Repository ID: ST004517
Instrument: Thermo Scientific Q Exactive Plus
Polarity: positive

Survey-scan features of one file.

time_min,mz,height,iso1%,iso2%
0.93,201.0367,4.3e5,-,-
0.94,237.1232,1.0e6,-,-
0.94,217.1046,9.8e5,-,-
0.94,279.1010,8.1e5,-,-
0.94,328.1388,6.0e5,-,-
0.94,364.1527,5.4e5,-,-
0.95,195.1226,2.1e6,9,-
0.95,231.0839,1.2e6,-,-
0.95,226.1283,4.4e5,-,-
0.95,247.0578,4.1e5,-,-
0.97,191.0912,7.4e5,-,-
0.97,209.1018,5.2e5,-,-
1.01,254.1596,6.5e5,-,-
1.01,110.0199,4.6e5,-,-
1.03,98.5119,2.5e6,-,-
1.03,113.9636,1.4e6,-,-
1.03,182.0290,9.9e5,5,7
1.03,240.1804,4.8e5,10,-
1.14,172.9769,6.4e5,-,-
1.17,98.9841,1.0e6,-,-
1.17,128.9506,4.3e5,-,-
1.21,131.0702,5.5e5,-,-
1.23,136.0215,6.1e5,6,-
1.23,109.1011,5.9e5,8,-
1.23,159.9691,5.4e5,-,-
1.23,182.9851,5.0e5,-,-
1.24,121.0316,8.1e5,-,-
1.24,141.9585,7.5e5,-,-
1.25,684.2548,1.1e6,-,-
1.26,256.0814,3.3e6,-,-
1.26,342.1392,2.4e6,12,43
1.26,203.1024,1.3e6,-,-
1.26,522.2021,1.2e6,22,-
1.26,436.2397,1.0e6,-,-
1.26,378.1138,9.8e5,-,-
1.26,173.0920,9.5e5,-,-
1.26,487.1650,9.2e5,-,-
1.26,392.1294,9.0e5,-,-
1.26,320.1086,8.6e5,-,-
1.26,109.0283,8.3e5,-,-
1.26,301.1504,8.1e5,-,-
1.26,222.1124,7.2e5,-,-
1.26,667.2273,7.2e5,-,-
1.26,99.0440,7.2e5,-,-
1.26,176.1280,7.0e5,-,-
1.26,123.0551,7.0e5,-,-
1.26,306.1294,6.6e5,-,-
1.26,205.0817,6.6e5,-,-
1.26,364.1346,6.5e5,-,-
1.26,649.2173,6.2e5,-,-
1.26,276.1189,6.0e5,-,-
1.26,200.6129,5.9e5,-,-
1.26,292.0847,5.8e5,-,-
1.26,248.0586,5.7e5,-,-
1.26,277.1029,5.7e5,-,-
1.26,218.6238,5.5e5,-,-
1.26,282.0641,5.4e5,-,-
1.26,186.0872,5.3e5,-,-
1.26,504.1914,5.1e5,-,-
1.26,278.1232,4.9e5,-,-
1.26,846.3081,4.5e5,-,-
1.26,829.2791,4.5e5,-,-
1.26,391.1456,4.4e5,-,-
1.27,244.1291,3.7e6,-,-
1.27,245.0767,3.6e6,-,-
1.27,321.1289,3.5e6,-,-
1.27,112.0504,3.5e6,-,-
1.27,145.0495,3.5e6,7,-
1.27,127.0389,3.4e6,7,-
1.27,204.0866,3.1e6,-,-
1.27,241.1281,3.0e6,-,-
1.27,152.0541,2.9e6,5,-
1.27,227.1025,2.8e6,10,-
1.27,102.0548,2.6e6,-,-
1.27,231.0975,2.3e6,-,-
1.27,219.0975,2.1e6,-,-
1.27,247.1288,2.0e6,-,-
1.27,141.0657,2.0e6,-,-
1.27,215.1390,1.9e6,-,-
1.27,189.1232,1.9e6,-,-
1.27,245.1131,1.8e6,-,-
1.27,230.1135,1.8e6,-,-
1.27,422.1763,1.8e6,-,-
1.27,162.0760,1.8e6,-,-
1.27,244.0927,1.7e6,-,-
1.27,219.1339,1.7e6,-,-
1.27,139.0501,1.6e6,-,-
1.27,174.0760,1.5e6,-,-
1.27,246.1447,1.5e6,-,-
1.27,188.0916,1.5e6,-,-
1.27,446.1512,1.5e6,-,-
1.27,116.0705,1.4e6,-,-
1.27,144.1018,1.4e6,-,-
1.27,324.1294,1.3e6,-,-
1.27,128.0705,1.2e6,-,-
1.27,334.1241,1.2e6,-,-
1.27,250.1284,1.2e6,-,-
1.27,241.1545,1.1e6,-,-
1.27,226.1283,1.0e6,-,-
1.27,262.1284,1.0e6,-,-
